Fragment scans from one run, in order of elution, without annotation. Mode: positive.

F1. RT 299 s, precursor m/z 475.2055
strong (>30%): 163.0763 475.2090
medium (5-30%): 77.0371 105.0346 117.0895 123.0788 137.0612 149.0220 149.0609 150.0264 150.0605 161.0354 173.1315 177.0326 184.0461 194.0829 219.1383 221.1023 233.0731 238.1624 261.0716 261.1142 275.1284 281.0800 355.1597 356.1558 361.1234 362.1387 378.2385 415.1902 416.2023 428.0052 458.2719 472.2582 473.2554 473.3217

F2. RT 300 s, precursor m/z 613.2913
strong (>30%): 611.3306 613.2876
medium (5-30%): 124.9948 143.0853 143.1033 193.1094 197.0504 200.1270 227.1277 235.0876 241.1466 245.0659 263.0846 278.0572 291.1695 301.0927 311.0931 347.1857 365.1356 390.2404 413.2650 425.1922 426.1873 445.1792 447.1861 453.1792 465.8527 481.3520 529.7204 551.1055 580.8406 592.3568 594.3098 599.4205 610.3330 611.2308

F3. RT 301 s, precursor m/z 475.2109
strong (>30%): 149.0248 163.0750 355.1691 415.1866 475.2066
medium (5-30%): 83.0852 109.0666 149.0586 157.0992 159.0700 164.0749 167.0386 189.1225 195.0933 209.1025 229.1178 233.0812 233.1479 235.0918 237.0999 257.0930 261.1024 270.1191 295.1199 295.1401 307.1354 361.1299 373.2302 395.2815 416.1904 435.0945 437.2216 457.3045 457.3859 472.3281 473.2759

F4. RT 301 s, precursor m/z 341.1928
strong (>30%): 163.0750 341.1941
medium (5-30%): 105.0309 173.1322 339.1135 339.1795 339.2595
weak (<5%): 95.0112 102.0609 105.0034 120.0318 121.0958 149.0578 151.1084 157.1198 172.0912 191.0958 213.0762 214.0520 224.2422 241.0733 247.1401 262.1095 263.0797 274.9135 301.2654 303.1403 307.2291 309.1361 312.0059 316.8674 317.1376 319.1395 322.2512 325.2916 337.9631

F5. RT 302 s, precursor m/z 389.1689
strong (>30%): 389.1697
medium (5-30%): 93.0675 94.0789 123.0460 129.1017 163.0715 170.0980 172.9496 231.0370 244.9095 249.0026 281.0681 312.7811 318.2037 333.1042 334.1214 344.6721 369.1674 387.2061 387.2682
weak (<5%): 85.0258 120.9665 121.1000 126.0236 132.0894 142.0572 166.0703 173.0955 221.1204 227.1267 257.1063 277.0450 285.0652 292.1608 313.2387 387.3282

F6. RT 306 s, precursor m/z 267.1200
strong (>30%): 267.1190
weak (<5%): 95.0458 97.0994 107.0478 111.0788 127.1182 147.1184 159.1110 169.1007 178.0748 179.0090 179.0735 185.7787 193.0698 193.1464 196.0454 210.1231 226.1474 227.0558 231.1630 245.2783 249.1838 254.1592 265.1059 265.1887

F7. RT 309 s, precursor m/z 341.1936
strong (>30%): 341.1927
medium (5-30%): 105.0332 163.0737 339.1097 339.1781
weak (<5%): 99.0849 107.0846 111.1155 147.1156 150.0986 165.0848 183.1361 189.1095 189.1304 207.0967 209.1671 213.9675 222.1872 223.1592 231.0807 235.2031 241.0374 256.9344 269.1687 285.1003 285.1293 289.2199 295.0928 307.0075 310.0788 311.1887 319.1583 319.2234 320.1626 322.2361 339.2196

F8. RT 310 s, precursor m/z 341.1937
strong (>30%): 341.1923
medium (5-30%): 105.0334 163.0742
weak (<5%): 81.0677 85.0665 105.0685 106.0368 123.8807 130.0806 131.0894 144.0828 152.1070 155.1371 157.0498 173.1301 177.1285 199.0939 210.0851 223.1480 241.1979 264.1546 269.1414 270.1361 279.1980 285.1328 286.1164 291.1127 321.2628 322.2695 322.8801 323.2545 332.1399 339.1176 339.1761 339.2201 339.2623

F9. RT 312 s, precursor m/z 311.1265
strong (>30%): 311.1263
medium (5-30%): 142.9366 275.2004
weak (<5%): 119.0842 123.1215 125.0971 133.1010 136.8231 137.0608 137.0927 138.0605 142.0787 148.1226 149.0857 151.0762 151.1093 173.1198 179.1464 185.1132 193.9279 211.1730 221.0144 237.0453 241.1534 250.9372 251.0718 260.1282 263.2004 277.2180 278.2180 291.1990 292.0928 293.1959 295.2217 309.1292 309.2513

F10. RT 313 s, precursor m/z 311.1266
strong (>30%): 311.1254
medium (5-30%): 142.9394
weak (<5%): 91.0550 95.0821 133.0979 134.9779 135.0792 141.1318 143.0744 151.1107 156.1079 160.1026 161.1299 173.0519 173.1147 175.1024 186.1384 195.1336 207.1359 221.1405 239.1255 239.1624 252.1660 264.2049 277.0896 277.2182 284.2193 284.2544 291.1991 292.8851 293.2127 295.1855 295.2321 306.1388 309.1292 309.2059

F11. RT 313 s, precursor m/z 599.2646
strong (>30%): 311.1252 596.3167 597.3508 599.2687
medium (5-30%): 127.0749 133.1071 141.1645 143.0939 145.0194 153.0959 159.1186 160.9483 176.1565 189.1107 192.1122 196.0420 245.1213 249.1128 261.1085 267.1953 278.1234 281.1714 283.1328 283.1570 312.1276 313.1346 314.1235 329.1344 355.1927 365.1370 389.2321 393.0550 543.2126 573.8809 578.2874 595.3108

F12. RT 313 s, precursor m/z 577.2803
strong (>30%): 261.1082 311.1268 337.1003
medium (5-30%): 125.0940 142.9417 171.1024 262.1121 267.1555 289.1372 312.1229 329.1371 335.2256 338.1037 339.1216 365.1370 366.1475 541.3184 557.3378 575.3115 575.3567 577.2722
weak (<5%): 179.1045 184.0751 213.1117 330.1513 336.2245 365.2333 374.2301 379.1584 388.2186 417.2312 447.3310 461.2595 558.3932 559.3350 561.2783

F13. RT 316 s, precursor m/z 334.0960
strong (>30%): 149.0591
medium (5-30%): 105.0329 150.0629 334.0955
weak (<5%): 197.0114 215.0215

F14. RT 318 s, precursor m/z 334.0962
strong (>30%): 149.0594
medium (5-30%): 105.0335 150.0626 334.0970
weak (<5%): 179.0022 197.0128 215.0217

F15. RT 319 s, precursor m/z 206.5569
strong (>30%): 105.0335
medium (5-30%): 74.9384 95.0495 106.0365 150.9820 159.1241 160.9742 165.1069 166.0982 168.9794 170.9931 179.0002 180.0091 195.0145 195.0486 196.9930 197.0168
weak (<5%): 165.9791 190.9993

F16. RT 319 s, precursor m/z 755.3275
strong (>30%): 337.1042 441.2073
medium (5-30%): 338.1079 440.2742 442.2117 753.4382
weak (<5%): 149.0570 299.2588 437.2006 441.1512 441.2824 443.2033 444.2195 445.2172

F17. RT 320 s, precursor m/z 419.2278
strong (>30%): 123.0066 141.0174 159.0286 169.0117 187.0253 215.0166 271.0800
medium (5-30%): 82.0752 147.1209 149.0588 188.0252 189.0358 197.0092 201.0592 216.0213 218.1587 225.0772 243.0899 271.2245 272.0867 277.2137 280.2641 285.0272 289.1021 299.1493 300.1514 327.1389 334.0967 345.1703 412.1944
weak (<5%): 105.0684 149.0007 241.0680 251.1273 276.1920 401.2222

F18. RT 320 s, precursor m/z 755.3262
strong (>30%): 337.1050 441.2076
medium (5-30%): 169.0844 299.2618 337.0564 338.1081 385.1516 437.1935 440.2772 441.2754 442.2113 444.2112 753.4299
weak (<5%): 135.0729 149.0612 164.1254 184.0706 197.0813 217.0541 245.2364 248.1063 283.1278 285.0695 307.1295 401.3614 437.2905 441.1373 443.2246 467.4893 477.2048 508.2356 515.1602 548.2782 699.3789 721.3177 751.4555

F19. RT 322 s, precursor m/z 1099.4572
strong (>30%): 1099.4573
medium (5-30%): 919.3983 1039.4449
weak (<5%): 117.0714 131.0870 181.1009 191.0894 193.0992 205.0998 217.1026 253.1725 263.1479 337.1019 357.2247 417.2436 477.2607 478.2591 537.2804 619.2953 679.3170 680.3089 739.3342 783.4414 799.3577 800.3557 859.3652 860.3746 920.4116 921.4017 979.4238 980.4338 981.4259 1040.4365 1041.4247 1095.5452 1097.4193

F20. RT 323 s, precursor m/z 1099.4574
strong (>30%): 1099.4567
medium (5-30%): 1039.4407
weak (<5%): 115.0523 141.0740 157.0981 161.0981 167.0832 180.0902 193.0997 193.1252 211.1150 217.1013 221.1269 337.1089 357.2163 417.2444 477.2617 478.2748 500.2446 537.2857 559.2639 619.2997 679.2924 739.3160 799.3749 800.3666 859.3634 860.3737 919.3983 920.4050 979.4100 980.4120 981.4304 1040.4352 1041.4357 1097.4065

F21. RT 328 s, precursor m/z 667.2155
strong (>30%): 337.1039
medium (5-30%): 233.0778 338.1093 339.2523 353.0974 354.1040 373.2258
weak (<5%): 337.2070 339.1067 340.2491 351.2010 352.2167 353.2025 355.2134 391.2440 665.3476

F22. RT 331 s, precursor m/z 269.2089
strong (>30%): 269.2098
medium (5-30%): 109.0986 113.0946 149.1161 149.1292 158.1896 163.0723 193.0038 194.1072 199.8419 211.0119 215.0185 219.0639 231.0634 231.1065 237.0720 249.0658 250.1489 255.0147 259.1346 263.1003
weak (<5%): 99.0771 109.0644 118.9149 167.0531 197.0137 251.1954 263.2314

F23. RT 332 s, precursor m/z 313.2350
strong (>30%): 149.0599 313.2340
medium (5-30%): 105.0331 253.1419 279.2309 293.2082 294.2121
weak (<5%): 99.0833 109.1003 125.0937 157.0787 175.0938 246.7269 249.0650 267.0771 292.6849

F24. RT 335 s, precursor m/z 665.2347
strong (>30%): 337.1055 351.1201
medium (5-30%): 338.1040 352.1242
weak (<5%): 133.0844 335.2187 339.1203 351.0692 353.1302 588.6567 663.3457 663.4323

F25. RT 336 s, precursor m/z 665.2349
strong (>30%): 337.1037 351.1197
medium (5-30%): 338.1033 352.1241 663.4284
weak (<5%): 133.0889 335.1256 339.1097 353.1227 663.3488

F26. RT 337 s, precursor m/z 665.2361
strong (>30%): 337.1042 351.1202 663.4296
medium (5-30%): 338.1076 352.1233
weak (<5%): 89.0605 133.0897 221.1368 295.1481 323.1767 335.1213 339.1157 353.1259 648.3715 661.6454 661.8996 663.3458

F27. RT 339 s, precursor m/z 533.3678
strong (>30%): 149.0600 533.3676
medium (5-30%): 307.1177 531.3631
weak (<5%): 111.0788 116.9678 117.0694 124.0802 163.0305 174.0960 183.0757 186.0759 189.1323 191.1368 191.7705 193.0904 207.1423 229.1243 261.1029 298.1701 308.1189 309.1220 318.1983 345.2277 356.1287 369.1556 388.9242 399.7326 445.3530 492.9652 497.2522 507.5489 514.3666 517.2234 531.2741 531.7661

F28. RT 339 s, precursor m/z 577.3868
strong (>30%): 261.1064 337.1040 577.3918
medium (5-30%): 113.0593 133.0849 188.1074 262.1155 338.1087 365.1340
weak (<5%): 80.0521 89.0624 149.0533 166.0938 199.1244 209.1119 213.0596 233.0696 254.1463 260.9752 267.1547 275.1432 290.1860 297.0007 303.1109 307.1850 313.1729 317.1917 337.0424 363.1763 393.2226 463.1856 557.3409 574.0881 574.3853 575.2606 575.3204

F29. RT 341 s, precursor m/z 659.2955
strong (>30%): 345.1794
medium (5-30%): 337.1051 346.1836
weak (<5%): 289.1183 323.1996 338.1102 345.1051 347.1851

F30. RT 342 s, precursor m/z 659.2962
strong (>30%): 345.1786
medium (5-30%): 89.0583 337.1044 346.1859
weak (<5%): 144.0775 177.1068 289.1239 307.0974 338.0935 345.1302 387.2311

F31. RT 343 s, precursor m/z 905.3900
strong (>30%): 905.3929
medium (5-30%): 149.0515 151.0173 165.0678 167.0855 179.1125 195.1199 205.0468 209.1324 279.1073 291.1144 341.0935 348.0976 349.8863 370.1503 403.2349 442.2731 460.1988 485.2372 537.3450 545.2701 605.2858 617.2801 665.2975 666.2985 704.2424 768.5161 786.3610 845.3844 846.3751 865.6812 901.4086 903.4955
weak (<5%): 129.0722 475.7726 871.3998

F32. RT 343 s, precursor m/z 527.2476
strong (>30%): 527.2446
medium (5-30%): 89.0589 97.0699 99.0710 125.0182 130.0901 133.1054 176.1061 177.0494 177.1070 190.1186 227.1276 233.0915 237.1500 243.1706 319.1915 320.2096 337.2086 337.2626 349.9860 351.1464 353.2003 367.2527 407.2025 426.2045 427.2100 453.3477 465.3120 485.3580 488.3371 511.3713 513.2825 524.3195 525.1976 525.3216 525.3503

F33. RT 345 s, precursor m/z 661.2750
strong (>30%): 337.1061 347.1566
medium (5-30%): 80.0541 102.0668 143.1076 144.0968 235.0330 291.0963 338.1081 339.1142 345.1782 348.1661 365.1445 647.6253 658.7518 658.9017
weak (<5%): 115.0779 155.0717 157.0928 159.1808 181.1146 193.1119 211.8107 316.1631 337.1869 337.2453 347.0841 349.2047 351.1360 431.9506 469.2897 613.3298 643.2704 658.4016 659.3953 659.7206

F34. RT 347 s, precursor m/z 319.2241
strong (>30%): 319.2271
medium (5-30%): 131.0834 133.0983 136.0878 137.0953 149.0593 174.9842 184.0392 205.1620 226.0096 255.2425 265.2588 274.1310 289.9830 301.2148 302.2116 317.1768 317.2267
weak (<5%): 151.1095 233.1834 277.1413

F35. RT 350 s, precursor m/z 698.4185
strong (>30%): 698.4190
medium (5-30%): 89.0612 163.0752 177.1105 265.1548 353.0791 687.4232 695.4007 695.9384 696.4343
weak (<5%): 113.0982 133.0880 166.0900 221.1371 259.0807 261.1070 271.1480 309.1276 343.1497 348.6691 355.2873 357.1521 357.2050 365.1346 366.1443 371.1663 451.2181 515.2908 523.3326 579.3421 581.2806 581.5109 593.8033 666.1367 678.7303 696.7284

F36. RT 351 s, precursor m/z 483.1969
strong (>30%): 483.1991
medium (5-30%): 154.0612 233.0818 313.2713 365.1364 427.1010 480.2000 480.2885 481.2111 481.2721
weak (<5%): 95.0857 99.0786 113.0641 160.9547 177.1082 203.1136 213.0525 249.0919 261.1068 269.1358 282.8914 283.1712 297.1727 318.1819 334.1438 339.3006 340.2968 359.2677 363.2151 369.2100 382.0584 416.0190 419.2193 462.4244 467.2954 468.3599

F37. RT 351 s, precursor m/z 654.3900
strong (>30%): 337.1034 338.1102 654.3877
medium (5-30%): 89.0597 133.0850 277.2121 339.1117 339.1580 599.8963 651.9081 652.3965
weak (<5%): 80.0541 102.0687 107.0848 131.0709 152.0723 155.0899 207.1030 243.1473 304.1792 311.1657 332.7465 333.2424 345.1738 364.2449 365.1263 371.1686 392.2401 419.2173 437.1907 457.2349 524.1800 595.3617 597.2458 605.3194 617.8384

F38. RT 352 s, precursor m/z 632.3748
strong (>30%): 632.3774
medium (5-30%): 131.0585 154.0881 155.0891 165.0870 217.0113 225.1232 269.1402 277.2146 319.1935 337.1136 365.1388 366.1425 454.3591 455.3678 619.3148 629.3447 629.4156 629.8951 630.3074 630.4051 630.4822
weak (<5%): 143.8286 189.0855 196.0851 255.1531 276.1696 280.0831 343.0949 361.1814 367.2753 379.1585 425.4897 610.2042 629.0667 629.5716

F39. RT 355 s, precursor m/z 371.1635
strong (>30%): 371.1639
medium (5-30%): 369.2231
weak (<5%): 123.0801 135.1084 153.1268 168.0806 181.0295 189.1197 197.0074 203.1133 205.0148 215.0741 215.1048 255.0607 279.2349 281.1886 308.3067 309.1817 319.3101 323.1794 324.3232 328.1460 329.1997 333.1849 336.7921 346.2123 352.2540 353.2364 355.2594 359.6791 365.8745 366.1573 369.1887

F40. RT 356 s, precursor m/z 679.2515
strong (>30%): 337.1056 365.1366
medium (5-30%): 338.1081 366.1375
weak (<5%): 337.2059 367.1393 676.4021

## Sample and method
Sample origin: Homo sapiens
MS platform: maXis
Material: feces
Study: Danone fermentation study
